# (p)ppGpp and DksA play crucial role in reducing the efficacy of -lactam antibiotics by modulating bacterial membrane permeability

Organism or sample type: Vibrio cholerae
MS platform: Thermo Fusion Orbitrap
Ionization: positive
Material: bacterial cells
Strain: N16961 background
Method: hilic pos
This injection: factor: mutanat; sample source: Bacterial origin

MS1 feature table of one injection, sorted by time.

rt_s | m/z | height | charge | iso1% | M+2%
403 | 127.0503 | 5.3e3 | - | - | -
403 | 323.2987 | 5.2e3 | - | - | -
404 | 406.7433 | 2.2e4 | - | - | -
404 | 370.7850 | 1.5e4 | - | - | -
404 | 136.1050 | 8.9e3 | - | - | -
404 | 122.0714 | 6.2e3 | - | - | -
404 | 144.1020 | 5.5e3 | - | - | -
406 | 117.1023 | 7.3e4 | - | - | -
406 | 100.0758 | 4.8e4 | - | - | -
406 | 347.1926 | 4.1e4 | - | - | -
406 | 146.1652 | 1.2e4 | - | - | -
406 | 203.0855 | 1.1e4 | - | - | -
406 | 264.2534 | 1.0e4 | - | - | -
406 | 480.6760 | 8.1e3 | - | - | -
406 | 89.0598 | 7.6e3 | - | - | -
406 | 418.6757 | 7.4e3 | - | - | -
406 | 464.7020 | 6.5e3 | - | - | -
406 | 498.6473 | 6.4e3 | - | - | -
406 | 85.0762 | 5.5e3 | - | - | -
406 | 199.1917 | 5.4e3 | - | - | -
408 | 196.8779 | 8.6e4 | - | - | -
408 | 308.2432 | 3.4e4 | - | - | -
408 | 286.7844 | 3.1e4 | - | - | -
408 | 270.8104 | 3.0e4 | - | - | -
408 | 309.1081 | 2.3e4 | - | - | -
408 | 288.7819 | 1.5e4 | - | - | -
408 | 408.7409 | 1.4e4 | - | - | -
408 | 254.8365 | 1.2e4 | - | - | -
408 | 424.7149 | 1.0e4 | - | - | -
408 | 420.6730 | 1.0e4 | - | - | -
408 | 482.6732 | 1.0e4 | - | - | -
408 | 324.7584 | 9.8e3 | - | - | -
408 | 436.6470 | 7.7e3 | - | - | -
408 | 348.7380 | 7.4e3 | - | - | -
408 | 129.1387 | 6.8e3 | - | - | -
408 | 496.6498 | 6.0e3 | - | - | -
410 | 279.1591 | 5.3e4 | 1 | 21 | -
410 | 233.1496 | 3.8e4 | - | - | -
410 | 275.0463 | 2.1e4 | - | - | -
410 | 215.1754 | 2.0e4 | - | - | -
410 | 234.8339 | 1.8e4 | - | - | -
410 | 344.7431 | 1.7e4 | - | - | -
410 | 297.2398 | 1.5e4 | - | - | -
410 | 287.2217 | 1.3e4 | - | - | -
410 | 308.7844 | 1.2e4 | - | - | -
410 | 322.7611 | 1.2e4 | - | - | -
410 | 402.2712 | 1.2e4 | - | - | -
410 | 328.7691 | 1.1e4 | - | - | -
410 | 71.0857 | 1.1e4 | - | - | -
410 | 100.1122 | 8.8e3 | - | - | -
410 | 404.6990 | 8.2e3 | - | - | -
410 | 116.0165 | 7.5e3 | - | - | -
410 | 199.2057 | 7.5e3 | - | - | -
410 | 172.1526 | 7.4e3 | - | - | -
410 | 368.7224 | 7.2e3 | - | - | -
410 | 252.1707 | 6.6e3 | - | - | -
410 | 226.1802 | 6.2e3 | - | - | -
410 | 518.6319 | 6.0e3 | - | - | -
412 | 237.0904 | 7.6e4 | - | - | -
412 | 121.0860 | 7.3e4 | 1 | 7 | 9
412 | 210.1700 | 2.3e4 | - | - | -
412 | 371.3157 | 1.9e4 | - | - | -
412 | 306.7872 | 1.4e4 | - | - | -
412 | 253.0853 | 1.4e4 | - | - | -
412 | 186.8283 | 9.9e3 | - | - | -
412 | 251.2047 | 9.4e3 | - | - | -
412 | 205.0859 | 8.9e3 | - | - | -
412 | 215.1254 | 7.6e3 | - | - | -
412 | 84.0809 | 7.2e3 | - | - | -
412 | 334.8088 | 6.7e3 | - | - | -
412 | 392.7670 | 6.7e3 | - | - | -
412 | 364.7121 | 6.5e3 | - | - | -
412 | 98.9190 | 6.4e3 | - | - | -
412 | 130.0863 | 6.1e3 | - | - | -
412 | 133.0860 | 6.1e3 | - | - | -
412 | 248.1857 | 5.4e3 | - | - | -
413 | 322.2952 | 2.8e4 | - | - | -
413 | 180.9040 | 2.3e4 | - | - | -
413 | 144.9275 | 1.6e4 | - | - | -
413 | 127.1231 | 1.4e4 | - | - | -
413 | 362.7144 | 1.4e4 | - | - | -
413 | 141.1638 | 1.3e4 | - | - | -
413 | 330.7665 | 7.7e3 | - | - | -
413 | 306.2429 | 6.5e3 | - | - | -
413 | 236.8317 | 5.6e3 | - | - | -
413 | 327.0083 | 5.5e3 | - | - | -
413 | 180.9784 | 5.4e3 | - | - | -
415 | 667.2293 | 6.5e4 | - | - | -
415 | 128.0707 | 5.8e4 | - | - | -
415 | 103.0755 | 5.3e4 | 1 | 8 | -
415 | 217.1547 | 3.8e4 | - | - | -
415 | 149.0234 | 2.8e4 | - | - | -
415 | 346.7404 | 1.7e4 | - | - | -
415 | 247.2268 | 1.6e4 | - | - | -
415 | 96.9219 | 1.3e4 | - | - | -
415 | 198.8760 | 1.3e4 | - | - | -
415 | 272.8080 | 1.3e4 | - | - | -
415 | 280.0967 | 1.1e4 | - | - | -
415 | 292.7926 | 1.1e4 | - | - | -
415 | 109.0761 | 1.0e4 | - | - | -
415 | 246.7840 | 8.1e3 | - | - | -
415 | 158.0965 | 7.9e3 | - | - | -
415 | 115.0755 | 7.5e3 | - | - | -
415 | 176.0932 | 7.0e3 | - | - | -
415 | 366.7250 | 6.5e3 | - | - | -
415 | 241.2163 | 5.6e3 | - | - | -
417 | 419.3157 | 5.1e4 | 1 | 32 | -
417 | 308.7665 | 1.9e4 | - | - | -
417 | 360.7170 | 1.5e4 | - | - | -
417 | 199.1693 | 1.4e4 | - | - | -
417 | 445.1202 | 1.2e4 | - | - | -
417 | 129.1023 | 1.1e4 | - | - | -
417 | 226.8208 | 1.1e4 | - | - | -
417 | 104.9924 | 1.1e4 | - | - | -
417 | 107.0704 | 1.1e4 | - | - | -
417 | 267.0145 | 1.1e4 | - | - | -
417 | 283.2244 | 9.8e3 | - | - | -
417 | 262.7581 | 9.4e3 | - | - | -
417 | 354.2851 | 8.4e3 | - | - | -
417 | 252.1806 | 8.2e3 | - | - | -
417 | 302.7506 | 8.1e3 | - | - | -
417 | 260.7609 | 7.9e3 | - | - | -
417 | 434.6497 | 6.2e3 | - | - | -
417 | 337.3143 | 6.2e3 | - | - | -
417 | 269.2113 | 6.0e3 | - | - | -
417 | 494.6058 | 6.0e3 | - | - | -
417 | 101.0962 | 5.4e3 | - | - | -
419 | 163.1329 | 4.9e4 | 1 | 9 | -
419 | 464.1432 | 2.5e4 | 1 | 24 | -
419 | 304.2483 | 1.6e4 | - | - | -
419 | 400.6704 | 1.4e4 | - | - | -
419 | 310.7640 | 1.4e4 | - | - | -
419 | 137.1326 | 1.2e4 | - | - | -
419 | 292.7979 | 9.3e3 | - | - | -
419 | 293.1748 | 8.6e3 | - | - | -
419 | 364.7330 | 7.0e3 | - | - | -
419 | 256.2635 | 6.6e3 | - | - | -
419 | 213.2074 | 6.4e3 | - | - | -
419 | 546.6532 | 6.1e3 | - | - | -
419 | 388.3422 | 5.8e3 | - | - | -
419 | 170.0965 | 5.5e3 | - | - | -
420 | 324.7404 | 3.6e4 | - | - | -
420 | 326.7380 | 2.7e4 | - | - | -
420 | 290.8004 | 2.2e4 | - | - | -
420 | 242.7947 | 2.1e4 | - | - | -
420 | 424.6968 | 2.0e4 | - | - | -
420 | 244.7920 | 1.7e4 | - | - | -
420 | 380.7069 | 1.6e4 | - | - | -
420 | 372.7461 | 1.4e4 | - | - | -
420 | 398.6730 | 1.2e4 | - | - | -
420 | 562.6271 | 9.8e3 | - | - | -
422 | 250.8078 | 7.5e4 | - | - | -
422 | 316.7857 | 6.9e4 | - | - | -
422 | 231.0994 | 6.7e4 | - | - | -
422 | 476.7442 | 6.5e4 | - | - | -
422 | 306.7743 | 6.1e4 | - | - | -
422 | 638.7010 | 5.5e4 | - | - | -
422 | 350.7642 | 5.2e4 | - | - | -
422 | 414.7438 | 5.0e4 | - | - | -
422 | 388.7200 | 5.0e4 | - | - | -
422 | 450.7204 | 4.1e4 | - | - | -
422 | 612.6771 | 3.7e4 | - | - | -
422 | 676.6567 | 3.5e4 | - | - | -
422 | 550.6766 | 3.4e4 | - | - | -
422 | 478.7423 | 3.2e4 | - | - | -
422 | 308.7720 | 3.2e4 | - | - | -
422 | 576.7004 | 3.0e4 | - | - | -
422 | 614.6754 | 3.0e4 | - | - | -
422 | 252.8056 | 3.0e4 | - | - | -
422 | 294.9294 | 2.8e4 | - | - | -
422 | 452.7180 | 2.8e4 | - | - | -
422 | 289.1412 | 2.7e4 | - | - | -
422 | 552.6746 | 2.7e4 | - | - | -
422 | 390.7178 | 2.6e4 | - | - | -
422 | 352.7619 | 2.5e4 | - | - | -
422 | 168.8622 | 2.5e4 | - | - | -
422 | 338.8320 | 2.5e4 | - | - | -
422 | 514.7001 | 2.2e4 | - | - | -
422 | 640.6986 | 2.1e4 | - | - | -
422 | 416.7418 | 2.0e4 | - | - | -
422 | 169.0374 | 1.9e4 | - | - | -
422 | 357.2402 | 1.5e4 | - | - | -
424 | 276.8316 | 8.2e4 | - | - | -
424 | 234.8399 | 4.6e4 | - | - | -
424 | 378.7860 | 3.5e4 | - | - | -
424 | 370.7539 | 3.0e4 | - | - | -
424 | 636.7219 | 2.9e4 | - | - | -
424 | 448.7414 | 2.5e4 | - | - | -
424 | 404.7513 | 2.4e4 | - | - | -
424 | 136.9593 | 2.4e4 | - | - | -
424 | 574.7213 | 2.4e4 | - | - | -
424 | 512.7211 | 2.3e4 | - | - | -
424 | 278.8297 | 2.3e4 | - | - | -
424 | 438.7883 | 1.3e4 | - | - | -
424 | 196.9524 | 1.3e4 | - | - | -
426 | 532.8070 | 8.7e4 | - | - | -
426 | 434.8673 | 8.6e4 | - | - | -
426 | 670.7378 | 8.6e4 | - | - | -
426 | 670.7189 | 8.5e4 | - | - | -
426 | 348.7848 | 8.1e4 | - | - | -
426 | 180.8716 | 7.9e4 | - | - | -
426 | 768.6958 | 7.7e4 | - | - | -
426 | 124.9227 | 7.7e4 | - | - | -
426 | 456.7908 | 7.6e4 | - | - | -
426 | 488.8357 | 7.6e4 | - | - | -
426 | 474.7650 | 7.5e4 | - | - | -
426 | 271.1306 | 7.5e4 | 1 | 12 | -
426 | 570.7627 | 7.5e4 | - | - | -
426 | 474.7835 | 7.3e4 | - | - | -
426 | 304.8629 | 7.2e4 | - | - | -
426 | 276.8505 | 6.9e4 | - | - | -
426 | 608.7185 | 6.7e4 | - | - | -
426 | 266.8392 | 6.6e4 | - | - | -
426 | 432.8513 | 6.4e4 | - | - | -
426 | 388.8607 | 6.2e4 | - | - | -
426 | 376.8067 | 6.1e4 | - | - | -
426 | 446.7618 | 5.4e4 | - | - | -
426 | 406.8267 | 5.4e4 | - | - | -
426 | 534.8044 | 5.0e4 | - | - | -
426 | 634.7424 | 4.8e4 | - | - | -
426 | 376.8257 | 4.8e4 | - | - | -
426 | 672.7168 | 4.7e4 | - | - | -
426 | 336.8715 | 4.7e4 | - | - | -
426 | 194.9047 | 4.6e4 | - | - | -
426 | 534.7861 | 4.5e4 | - | - | -
426 | 294.8799 | 4.5e4 | - | - | -
426 | 770.6748 | 4.4e4 | - | - | -
426 | 634.7611 | 4.4e4 | - | - | -
426 | 350.7826 | 4.3e4 | - | - | -
426 | 114.8939 | 4.2e4 | - | - | -
426 | 572.7419 | 4.2e4 | - | - | -
426 | 322.8748 | 4.0e4 | - | - | -
426 | 672.6983 | 3.9e4 | - | - | -
426 | 572.7607 | 3.8e4 | - | - | -
426 | 526.7728 | 3.8e4 | - | - | -
426 | 414.7624 | 3.8e4 | - | - | -
426 | 268.8367 | 3.5e4 | - | - | -
426 | 674.6962 | 3.4e4 | - | - | -
426 | 360.8123 | 3.3e4 | - | - | -
426 | 408.8060 | 3.1e4 | - | - | -
426 | 808.6305 | 3.0e4 | - | - | -
426 | 483.0758 | 2.9e4 | - | - | -
426 | 510.7415 | 2.9e4 | - | - | -
426 | 476.7629 | 2.9e4 | - | - | -
426 | 448.7595 | 2.9e4 | - | - | -
426 | 674.6773 | 2.8e4 | - | - | -
426 | 434.8299 | 2.7e4 | - | - | -
426 | 616.7874 | 2.7e4 | - | - | -
426 | 610.6972 | 2.7e4 | - | - | -
426 | 210.8727 | 2.6e4 | - | - | -
426 | 462.7933 | 2.4e4 | - | - | -
426 | 334.8151 | 2.0e4 | - | - | -
426 | 536.7655 | 2.0e4 | - | - | -
426 | 612.6960 | 1.9e4 | - | - | -
426 | 116.8910 | 1.8e4 | - | - | -
426 | 450.7389 | 1.7e4 | - | - | -
426 | 329.1726 | 1.2e4 | - | - | -
427 | 138.9195 | 5.1e4 | - | - | -
427 | 610.8514 | 4.0e4 | - | - | -
427 | 79.9899 | 3.1e4 | - | - | -
427 | 136.9202 | 2.7e4 | - | - | -
427 | 136.9554 | 1.8e4 | - | - | -
427 | 136.9243 | 1.4e4 | - | - | -
427 | 203.0811 | 1.4e4 | - | - | -
427 | 317.1151 | 1.3e4 | - | - | -
427 | 457.2715 | 1.3e4 | - | - | -
429 | 216.8679 | 8.5e4 | - | - | -
429 | 514.8724 | 4.4e4 | - | - | -
429 | 470.8641 | 4.4e4 | - | - | -
429 | 554.7889 | 3.9e4 | - | - | -
429 | 453.1675 | 3.4e4 | - | - | -
429 | 652.7659 | 2.1e4 | - | - | -
433 | 532.9613 | 8.5e4 | - | - | -
433 | 460.9241 | 4.8e4 | - | - | -
434 | 514.9248 | 8.6e4 | - | - | -
434 | 832.9003 | 8.4e4 | - | - | -
434 | 810.9187 | 8.4e4 | - | - | -
434 | 728.9155 | 7.8e4 | - | - | -
434 | 142.9481 | 7.4e4 | - | - | -
434 | 750.8974 | 7.1e4 | - | - | -
434 | 202.9435 | 7.0e4 | - | - | -
434 | 697.9156 | 6.8e4 | - | - | -
434 | 246.9331 | 6.6e4 | - | - | -
434 | 668.8943 | 6.6e4 | - | - | -
434 | 438.9164 | 5.8e4 | - | - | -
434 | 328.9361 | 4.3e4 | - | - | -
434 | 162.9509 | 3.8e4 | - | - | -
434 | 788.9367 | 3.6e4 | - | - | -
434 | 410.9393 | 3.5e4 | - | - | -
436 | 592.4525 | 8.6e4 | - | - | -
436 | 666.9462 | 8.2e4 | - | - | -
436 | 738.9166 | 8.2e4 | - | - | -
436 | 707.9481 | 7.8e4 | - | - | -
436 | 596.9271 | 7.8e4 | - | - | -
436 | 510.4496 | 7.6e4 | - | - | -
436 | 820.9201 | 7.3e4 | - | - | -
436 | 376.9668 | 6.8e4 | - | - | -
436 | 656.9139 | 6.6e4 | - | - | -
436 | 931.9439 | 6.6e4 | - | - | -
436 | 742.9672 | 6.3e4 | - | - | -
436 | 868.9605 | 6.0e4 | - | - | -
436 | 432.9217 | 5.9e4 | - | - | -
436 | 526.9467 | 5.6e4 | - | - | -
436 | 861.9212 | 5.5e4 | - | - | -
436 | 543.9415 | 5.5e4 | - | - | -
436 | 779.9183 | 5.5e4 | - | - | -
436 | 645.4350 | 5.2e4 | 2 | 115 | -
436 | 902.9227 | 4.8e4 | - | - | -
436 | 850.4419 | 4.7e4 | - | - | -
436 | 502.9402 | 4.6e4 | - | - | -
436 | 712.9207 | 4.1e4 | - | - | -
436 | 914.9042 | 3.6e4 | - | - | -
436 | 661.9321 | 3.4e4 | - | - | -
436 | 366.9498 | 3.2e4 | - | - | -
436 | 82.9451 | 3.2e4 | - | - | -
436 | 532.4630 | 3.1e4 | - | - | -
438 | 674.4558 | 8.7e4 | 2 | 49 | -
438 | 797.4607 | 8.5e4 | - | - | -
438 | 551.4511 | 7.9e4 | 2 | 43 | -
438 | 748.9494 | 7.3e4 | - | - | -
438 | 972.9457 | 7.3e4 | - | - | -
438 | 830.9524 | 7.1e4 | - | - | -
438 | 187.0261 | 6.8e4 | - | - | -
438 | 789.9514 | 6.7e4 | - | - | -
438 | 871.9542 | 6.2e4 | - | - | -
438 | 625.9449 | 6.1e4 | - | - | -
438 | 794.9233 | 5.9e4 | - | - | -
438 | 842.9359 | 5.8e4 | - | - | -
438 | 768.4394 | 5.6e4 | - | - | -
438 | 270.9775 | 5.0e4 | - | - | -
438 | 328.9542 | 5.0e4 | - | - | -
438 | 655.4671 | 5.0e4 | - | - | -
438 | 696.4686 | 4.9e4 | - | - | -
438 | 404.9730 | 4.4e4 | - | - | -
438 | 186.9715 | 4.0e4 | - | - | -
438 | 322.9701 | 3.4e4 | - | - | -
440 | 859.9731 | 8.7e4 | - | - | -
440 | 756.4590 | 8.5e4 | 2 | 48 | -
440 | 567.9486 | 8.2e4 | - | - | -
440 | 838.4620 | 7.4e4 | - | - | -
440 | 960.9654 | 7.1e4 | 2 | 63 | -
440 | 809.4409 | 6.9e4 | 2 | 102 | -
440 | 879.4633 | 6.4e4 | - | - | -
440 | 737.4707 | 6.3e4 | - | - | -
440 | 949.4865 | 5.9e4 | - | - | -
440 | 410.9570 | 5.5e4 | - | - | -
440 | 527.9780 | 5.4e4 | - | - | -
440 | 598.9904 | 5.4e4 | - | - | -
440 | 502.9713 | 5.3e4 | - | - | -
440 | 924.9387 | 5.2e4 | - | - | -
440 | 486.9767 | 4.8e4 | - | - | -
440 | 492.9425 | 4.8e4 | - | - | -
440 | 982.9792 | 4.8e4 | - | - | -
440 | 492.9599 | 4.4e4 | - | - | -
440 | 920.4648 | 4.1e4 | - | - | -
440 | 554.9998 | 4.0e4 | - | - | -
440 | 731.9550 | 3.8e4 | - | - | -
440 | 650.9824 | 3.5e4 | - | - | -
441 | 684.4880 | 8.5e4 | - | - | -
441 | 602.4848 | 8.0e4 | - | - | -
441 | 908.4845 | 7.8e4 | - | - | -
441 | 637.9709 | 6.9e4 | - | - | -
441 | 467.1022 | 5.9e4 | - | - | -
441 | 672.5076 | 5.7e4 | - | - | -
441 | 766.4907 | 5.7e4 | - | - | -
441 | 719.9743 | 5.6e4 | - | - | -
441 | 941.9766 | 5.3e4 | - | - | -
441 | 568.9796 | 5.2e4 | - | - | -
441 | 649.9520 | 5.0e4 | - | - | -
441 | 574.9629 | 4.2e4 | - | - | -
441 | 990.4875 | 3.8e4 | - | - | -
441 | 860.4751 | 3.4e4 | - | - | -
441 | 625.9880 | 3.0e4 | - | - | -
441 | 432.8943 | 2.8e4 | - | - | -
441 | 185.1149 | 2.7e4 | - | - | -
443 | 520.4823 | 8.7e4 | - | - | -
443 | 597.5126 | 8.6e4 | - | - | -
443 | 725.4892 | 8.2e4 | - | - | -
443 | 478.9790 | 7.7e4 | - | - | -
443 | 937.5051 | 7.5e4 | - | - | -
443 | 929.9964 | 7.4e4 | - | - | -
443 | 884.5229 | 7.3e4 | - | - | -
443 | 294.9637 | 6.9e4 | - | - | -
443 | 970.9978 | 6.8e4 | - | - | -
443 | 754.5104 | 6.7e4 | - | - | -
443 | 713.5096 | 6.2e4 | - | - | -
443 | 186.9638 | 6.1e4 | - | - | -
443 | 187.6769 | 6.0e4 | - | - | -
443 | 186.3177 | 5.9e4 | - | - | -
443 | 978.5070 | 5.4e4 | - | - | -
443 | 631.5060 | 5.3e4 | - | - | -
443 | 848.4938 | 5.1e4 | - | - | -
443 | 352.7556 | 5.1e4 | - | - | -
443 | 105.0060 | 4.2e4 | - | - | -
443 | 573.4644 | 3.8e4 | - | - | -
445 | 780.9845 | 8.8e4 | - | - | -
445 | 555.9674 | 8.2e4 | 1 | 43 | -
445 | 255.1567 | 7.2e4 | - | - | -
445 | 925.5251 | 7.1e4 | - | - | -
445 | 576.4786 | 6.0e4 | - | - | -
